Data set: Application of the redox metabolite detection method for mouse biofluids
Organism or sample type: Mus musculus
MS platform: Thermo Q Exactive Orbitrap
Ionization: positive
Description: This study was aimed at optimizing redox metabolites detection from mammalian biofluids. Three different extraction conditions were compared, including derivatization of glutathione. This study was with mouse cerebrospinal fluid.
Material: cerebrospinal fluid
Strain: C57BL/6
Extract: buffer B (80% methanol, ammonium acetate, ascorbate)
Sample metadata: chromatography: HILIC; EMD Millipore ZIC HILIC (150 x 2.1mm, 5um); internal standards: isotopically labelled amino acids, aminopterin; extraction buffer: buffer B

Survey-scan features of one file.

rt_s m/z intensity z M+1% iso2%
803 448.349 1.4e4 - - -
806 161.128 4.0e4 - - -
806 188.129 2.1e4 - - -
806 280.162 2.1e4 - - -
806 154.948 1.9e4 - - -
806 173.117 1.8e4 - - -
806 340.267 1.4e4 - - -
806 293.195 1.2e4 - - -
808 98.984 3.4e4 - - -
808 189.148 2.3e4 - - -
808 173.165 2.2e4 - - -
808 172.097 2.1e4 - - -
808 157.028 1.9e4 - - -
808 155.982 1.9e4 - - -
808 570.456 1.8e4 - - -
808 332.999 1.8e4 - - -
808 465.376 1.7e4 - - -
808 154.086 1.6e4 - - -
810 612.181 3.1e4 - - -
810 185.117 2.3e4 - - -
810 142.086 1.8e4 - - -
812 116.002 2.3e4 - - -
812 278.903 1.9e4 - - -
812 169.086 1.9e4 - - -
812 238.180 1.8e4 - - -
812 117.102 1.8e4 - - -
812 116.107 1.7e4 - - -
812 129.091 1.3e4 - - -
812 139.087 1.2e4 - - -
814 203.183 2.5e4 - - -
814 79.021 2.2e4 - - -
814 183.138 1.9e4 - - -
814 140.971 1.2e4 - - -
816 159.065 2.3e4 - - -
816 196.105 2.1e4 - - -
816 374.856 2.0e4 - - -
816 234.134 1.9e4 - - -
816 196.133 1.7e4 - - -
816 188.941 1.6e4 - - -
816 448.289 1.2e4 - - -
